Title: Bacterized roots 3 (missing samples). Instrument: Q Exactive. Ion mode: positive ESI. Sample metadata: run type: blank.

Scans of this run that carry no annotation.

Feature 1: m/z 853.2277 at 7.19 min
"Ion m/z","Height (%)"
"91.057","14"
"103.873","5"
"176.135","4"
"176.786","4"
"285.008","6"
"356.068","8"
"357.067","10"
"525.264","5"
"853.224","100"

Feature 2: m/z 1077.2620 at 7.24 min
"Ion m/z","Height (%)"
"91.057","75"
"93.054","14"
"114.073","9"
"149.044","5"
"167.054","18"
"169.052","6"
"223.063","5"
"225.042","9"
"226.043","7"
"239.094","8"
"241.091","5"
"268.977","6"
"285.007","25"
"286.009","11"
"287.006","16"
"288.006","9"
"299.059","28"
"300.061","20"
"301.058","25"
"302.059","10"
"355.069","23"
"356.069","22"
"357.067","34"
"358.067","20"
"359.027","15"
"359.066","7"
"360.025","16"
"361.024","25"
"362.025","13"
"363.024","5"
"371.100","6"
"373.096","9"
"430.088","7"
"431.082","11"
"432.086","6"
"1077.256","100"

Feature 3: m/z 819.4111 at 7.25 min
"Ion m/z","Height (%)"
"93.093","3"
"124.936","4"
"156.963","14"
"184.162","3"
"196.994","3"
"323.194","24"
"368.043","3"
"451.221","11"
"473.203","22"
"714.304","3"
"751.423","100"

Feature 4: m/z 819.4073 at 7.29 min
"Ion m/z","Height (%)"
"156.963","15"
"196.994","4"
"262.177","3"
"277.870","3"
"323.194","20"
"344.426","3"
"451.220","10"
"466.887","3"
"473.199","23"
"508.514","3"
"751.423","100"

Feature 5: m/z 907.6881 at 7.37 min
"Ion m/z","Height (%)"
"88.037","5"
"91.057","8"
"95.117","5"
"143.063","5"
"147.119","10"
"165.817","5"
"171.013","21"
"185.077","6"
"197.010","16"
"198.990","9"
"213.005","25"
"214.985","39"
"229.000","100"
"229.022","10"
"230.980","9"
"232.995","15"
"237.999","4"
"240.982","8"
"247.010","34"
"248.991","12"
"254.960","15"
"254.997","11"
"256.975","6"
"267.088","14"
"281.104","18"
"297.099","8"
"307.209","13"
"325.075","10"
"339.092","6"
"353.057","5"
"409.171","6"
"433.238","8"
"433.294","53"
"475.394","9"
"601.481","94"
"731.557","6"

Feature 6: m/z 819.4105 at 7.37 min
"Ion m/z","Height (%)"
"124.937","4"
"156.963","15"
"196.993","4"
"323.194","20"
"335.921","3"
"368.927","3"
"417.172","4"
"451.218","10"
"457.923","3"
"473.202","20"
"562.469","3"
"606.587","3"
"751.423","100"

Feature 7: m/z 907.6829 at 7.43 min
"Ion m/z","Height (%)"
"77.042","4"
"91.057","7"
"121.073","5"
"147.119","9"
"171.013","11"
"179.104","5"
"197.010","14"
"198.990","10"
"213.006","26"
"214.984","34"
"229.000","93"
"232.995","16"
"239.111","6"
"240.982","6"
"247.011","28"
"248.990","9"
"254.961","15"
"254.997","10"
"262.010","5"
"267.088","10"
"274.845","6"
"274.988","7"
"281.103","22"
"283.083","7"
"297.099","8"
"299.078","10"
"307.210","11"
"325.076","9"
"349.765","4"
"409.170","6"
"433.297","47"
"475.399","8"
"601.483","100"
"622.363","5"

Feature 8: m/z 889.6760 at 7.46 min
"Ion m/z","Height (%)"
"75.026","26"
"77.005","5"
"77.041","22"
"79.021","14"
"83.085","15"
"85.101","4"
"87.062","7"
"91.057","100"
"93.036","58"
"95.015","13"
"97.101","4"
"100.057","5"
"105.072","38"
"114.072","12"
"116.052","10"
"117.072","10"
"119.088","11"
"129.108","7"
"131.088","8"
"133.103","22"
"147.119","93"
"161.135","10"
"165.130","6"
"170.134","15"
"217.197","20"
"231.213","9"
"240.212","4"
"240.946","8"
"254.961","7"
"258.957","6"
"301.290","6"
"315.305","18"
"325.039","4"
"385.383","7"
"870.289","3"
"873.643","5"

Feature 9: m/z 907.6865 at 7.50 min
"Ion m/z","Height (%)"
"76.936","4"
"91.056","7"
"142.185","5"
"147.119","10"
"171.013","21"
"197.010","11"
"198.989","11"
"213.006","30"
"214.985","29"
"222.907","5"
"229.000","100"
"230.979","7"
"232.995","16"
"239.111","13"
"240.982","12"
"247.011","33"
"254.961","16"
"254.996","12"
"256.977","7"
"267.089","13"
"268.976","7"
"270.991","8"
"281.104","15"
"283.083","12"
"291.131","5"
"299.077","6"
"307.210","11"
"325.077","7"
"361.809","5"
"433.294","52"
"475.397","9"
"551.389","5"
"601.482","80"
"747.558","8"

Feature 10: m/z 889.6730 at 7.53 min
"Ion m/z","Height (%)"
"75.026","23"
"77.005","6"
"77.041","19"
"79.021","12"
"83.085","13"
"85.101","5"
"91.057","87"
"93.036","51"
"95.015","9"
"97.101","5"
"105.072","36"
"111.116","4"
"114.073","9"
"116.052","7"
"117.072","8"
"119.088","7"
"128.088","4"
"129.108","6"
"131.088","8"
"133.103","25"
"147.119","100"
"161.135","10"
"165.129","7"
"170.134","16"
"217.197","16"
"231.213","11"
"240.946","6"
"254.961","7"
"258.957","6"
"315.305","10"
"325.040","4"
"385.383","7"
"753.433","6"
"789.553","4"
"803.565","5"
"873.643","7"

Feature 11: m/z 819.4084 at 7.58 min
"Ion m/z","Height (%)"
"84.001","2"
"101.976","2"
"124.937","3"
"144.112","3"
"156.963","14"
"196.995","4"
"323.193","23"
"451.221","12"
"452.275","3"
"453.913","3"
"473.200","18"
"713.378","3"
"751.423","100"

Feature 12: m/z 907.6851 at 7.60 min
"Ion m/z","Height (%)"
"91.057","5"
"123.095","4"
"147.119","7"
"155.018","5"
"171.013","20"
"197.010","23"
"198.989","13"
"213.006","24"
"214.984","35"
"229.000","100"
"230.979","8"
"232.995","19"
"240.981","8"
"247.011","26"
"248.990","7"
"254.961","18"
"254.999","9"
"256.975","5"
"267.089","12"
"278.094","5"
"281.104","12"
"283.083","8"
"297.099","8"
"307.210","15"
"325.076","11"
"339.090","8"
"423.182","5"
"433.296","49"
"435.790","4"
"475.400","8"
"601.481","78"
"747.564","9"

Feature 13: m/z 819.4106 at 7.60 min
"Ion m/z","Height (%)"
"156.963","15"
"196.994","6"
"323.194","21"
"395.278","3"
"451.219","9"
"473.202","22"
"751.423","100"

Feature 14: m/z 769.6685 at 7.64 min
"Ion m/z","Height (%)"
"197.010","18"
"198.990","10"
"210.990","3"
"213.005","32"
"214.984","44"
"220.026","2"
"229.000","100"
"230.979","9"
"231.016","4"
"232.995","27"
"247.011","30"
"248.990","11"
"252.016","4"
"267.088","4"
"281.104","3"
"283.084","3"
"295.147","5"
"323.141","6"
"341.151","10"
"435.275","4"
"449.296","2"
"451.268","3"
"657.390","22"
"769.668","88"

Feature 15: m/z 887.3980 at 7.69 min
"Ion m/z","Height (%)"
"124.937","4"
"156.963","14"
"196.993","4"
"323.194","22"
"451.219","11"
"473.201","19"
"751.423","100"

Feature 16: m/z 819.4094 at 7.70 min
"Ion m/z","Height (%)"
"124.937","4"
"156.963","15"
"196.994","6"
"323.194","25"
"451.219","12"
"473.201","21"
"751.423","100"

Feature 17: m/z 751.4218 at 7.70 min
"Ion m/z","Height (%)"
"124.937","6"
"156.963","24"
"196.994","7"
"323.194","32"
"417.176","2"
"451.219","15"
"473.201","28"
"596.474","1"
"751.423","100"

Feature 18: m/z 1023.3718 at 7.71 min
"Ion m/z","Height (%)"
"156.963","11"
"196.993","4"
"226.950","2"
"323.194","20"
"451.222","8"
"473.202","17"
"751.423","100"

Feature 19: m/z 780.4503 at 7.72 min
"Ion m/z","Height (%)"
"80.947","1"
"90.976","10"
"124.937","18"
"142.947","4"
"158.963","11"
"167.979","29"
"176.991","5"
"185.989","10"
"198.973","1"
"224.006","1"
"226.020","2"
"226.950","14"
"236.905","1"
"304.893","1"
"323.194","17"
"323.232","1"
"362.924","2"
"437.204","21"
"446.204","1"
"459.185","13"
"477.193","1"
"480.248","1"
"502.227","16"
"553.805","1"
"737.409","4"
"780.450","100"

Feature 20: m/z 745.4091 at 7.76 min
"Ion m/z","Height (%)"
"186.967","4"
"204.977","3"
"226.998","5"
"268.977","2"
"317.177","100"
"333.173","2"
"335.188","31"
"358.203","7"
"411.159","2"
"467.120","2"
"467.184","19"
"485.196","4"
"745.406","39"

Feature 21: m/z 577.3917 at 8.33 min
"Ion m/z","Height (%)"
"89.900","8"
"108.850","5"
"146.889","6"
"173.875","6"
"219.752","8"
"240.982","70"
"254.961","100"
"254.998","76"
"256.977","38"
"257.012","12"
"258.993","16"
"268.976","52"
"270.992","24"
"272.971","24"
"274.987","44"
"289.004","11"
"325.075","80"
"327.090","12"
"339.055","12"
"339.091","42"
"341.069","11"
"341.106","15"
"343.086","9"
"409.168","61"
"411.183","20"
"423.183","18"
"425.203","16"
"493.263","22"
"495.277","20"
"541.320","6"
"542.436","8"
"568.966","6"

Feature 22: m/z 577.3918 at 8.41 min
"Ion m/z","Height (%)"
"144.145","4"
"240.945","5"
"240.982","62"
"254.961","100"
"254.997","65"
"256.976","42"
"257.014","9"
"258.992","15"
"268.977","47"
"270.993","23"
"272.971","29"
"274.987","29"
"289.003","7"
"325.075","68"
"327.091","11"
"339.055","10"
"339.091","37"
"341.072","10"
"341.107","9"
"345.970","5"
"359.081","6"
"409.168","53"
"411.184","19"
"423.185","16"
"425.202","7"
"493.258","21"
"495.279","21"
"509.293","12"

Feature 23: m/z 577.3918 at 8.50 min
"Ion m/z","Height (%)"
"97.105","3"
"240.982","60"
"242.999","8"
"247.852","4"
"252.982","4"
"254.961","100"
"254.997","50"
"256.976","33"
"257.014","9"
"258.993","15"
"268.977","37"
"270.992","20"
"272.972","23"
"273.007","5"
"274.988","25"
"289.003","11"
"325.075","63"
"327.091","11"
"339.053","9"
"339.091","31"
"341.070","6"
"341.107","7"
"355.087","5"
"409.169","45"
"411.183","11"
"423.184","16"
"425.200","11"
"493.262","22"
"495.281","18"
"509.292","7"
"521.311","4"

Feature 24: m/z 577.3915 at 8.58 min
"Ion m/z","Height (%)"
"115.029","6"
"217.265","5"
"240.945","6"
"240.982","59"
"242.998","9"
"246.874","5"
"254.962","100"
"254.998","68"
"256.977","38"
"257.017","6"
"258.957","10"
"258.992","14"
"268.977","49"
"270.992","25"
"272.972","18"
"274.988","33"
"289.005","8"
"325.075","58"
"327.093","14"
"339.054","13"
"339.092","30"
"341.070","10"
"355.087","14"
"409.169","47"
"411.184","14"
"423.185","16"
"425.204","11"
"427.381","5"
"493.262","27"
"495.280","16"
"509.295","11"
"533.512","5"
"539.543","6"

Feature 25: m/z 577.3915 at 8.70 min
"Ion m/z","Height (%)"
"240.982","57"
"254.961","100"
"254.997","53"
"256.976","30"
"258.992","15"
"268.976","43"
"270.992","25"
"272.973","14"
"273.005","7"
"274.988","22"
"289.001","9"
"325.075","58"
"327.092","13"
"339.055","8"
"339.091","24"
"341.070","11"
"341.107","12"
"343.084","8"
"409.168","54"
"411.183","13"
"423.184","19"
"468.865","6"
"493.262","14"
"495.277","21"
"509.291","11"
